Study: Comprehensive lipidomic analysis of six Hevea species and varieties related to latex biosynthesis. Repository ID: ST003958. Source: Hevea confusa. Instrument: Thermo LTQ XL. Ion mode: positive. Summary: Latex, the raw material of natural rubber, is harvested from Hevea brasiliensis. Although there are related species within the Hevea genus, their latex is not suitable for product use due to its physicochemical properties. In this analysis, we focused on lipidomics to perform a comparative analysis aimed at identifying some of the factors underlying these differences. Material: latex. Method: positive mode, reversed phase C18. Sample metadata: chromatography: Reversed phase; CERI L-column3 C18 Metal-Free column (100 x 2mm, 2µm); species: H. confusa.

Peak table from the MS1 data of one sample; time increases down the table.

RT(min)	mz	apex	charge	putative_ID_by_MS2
23.44	648.3	3.8e4	-
23.44	648.2	3.8e4	-
23.44	501.3	3.5e4	-
23.44	647.1	3.4e4	1
23.44	647.0	3.2e4	1
23.44	647.1	3.1e4	-
23.44	647.1	3.0e4	-
23.44	647.0	3.0e4	-
23.44	648.2	3.0e4	-
23.44	647.1	2.8e4	-
23.44	647.0	2.6e4	-
23.44	647.0	2.6e4	-
23.44	647.0	2.5e4	-
23.44	646.9	2.5e4	-
23.44	647.0	2.3e4	-
23.44	1106.7	2.2e4	-
23.44	646.9	1.9e4	-
23.44	646.9	1.9e4	-
23.44	646.9	1.9e4	-
23.44	646.9	1.8e4	-
23.44	646.8	1.8e4	-
23.44	646.8	1.6e4	-
23.44	646.8	1.6e4	-
23.49	647.5	2.2e7	1
23.49	648.5	9.7e6	1
23.49	663.5	7.9e4	1
23.49	708.5	3.0e4	1
23.49	648.2	2.8e4	-
23.49	814.7	2.6e4	-
23.49	646.8	1.5e4	-
23.55	837.7	1.4e5	1
23.55	832.7	9.1e4	1
23.55	853.6	4.4e4	-
23.55	968.8	3.6e4	-
23.62	1257.9	1.4e4	-
23.68	863.7	3.6e5	1
23.68	858.7	3.6e5	1	C53H96NO7+
23.68	818.7	1.1e5	1
23.68	397.4	1.1e5	-
23.68	846.7	9.2e4	1
23.68	741.7	6.8e4	1
23.68	1252.9	2.1e4	-
23.68	823.7	1.7e4	-
23.68	427.3	1.2e4	-
23.74	886.7	2.4e5	1
23.74	879.6	1.1e5	1
23.74	980.3	7.0e4	1
23.74	1079.8	2.9e4	1
23.74	712.7	2.3e4	-
23.74	1172.9	1.9e4	-
23.74	429.1	1.7e4	-
23.74	503.1	1.4e4	-
23.74	872.7	1.0e4	-
23.80	1074.8	5.9e4	1
23.87	1198.9	8.5e4	1
23.87	1203.8	8.2e4	1
23.87	1219.8	1.4e4	-
23.93	884.7	8.6e4	1
23.93	906.7	5.8e4	1
23.93	397.4	2.5e4	-
23.93	929.8	2.5e4	1
23.93	470.3	2.3e4	-
23.93	488.4	2.1e4	-
23.93	922.7	1.7e4	1
24.00	1224.9	2.4e5	1
24.00	1229.9	2.1e5	1
24.00	699.6	6.8e4	1
24.00	1245.8	4.0e4	1
24.00	1252.9	3.3e4	1
24.00	1010.8	1.6e4	-
24.00	1038.8	1.4e4	-
24.07	755.6	1.4e4	1
24.14	730.7	1.2e4	-
24.27	1055.8	1.2e4	-
24.27	851.7	1.1e4	1
24.34	1050.8	2.6e4	1
24.41	1055.3	9.5e4	1
24.41	1054.3	8.8e4	-
24.41	1174.9	1.3e4	-
24.41	676.6	1.1e4	-
24.41	1259.9	1.0e4	-
24.48	1076.8	5.8e4	1
24.48	1081.8	3.1e4	1
24.48	840.7	2.6e4	1
24.48	795.6	2.2e4	-
24.48	1104.9	1.0e4	1
24.54	860.7	3.7e5	1	C53H98NO7+
24.54	888.8	3.1e5	1
24.54	866.7	2.4e5	1
24.54	881.7	1.2e5	1
24.54	1200.9	1.2e5	1
24.54	1205.9	1.0e5	1
24.54	397.4	9.9e4	1
24.54	429.3	2.2e4	1
24.54	874.7	1.6e4	1
24.54	1221.8	1.6e4	1
24.54	950.7	1.3e4	-
24.61	1226.9	3.0e5	1
24.61	750.6	2.9e4	1
24.68	1231.9	3.2e5	1
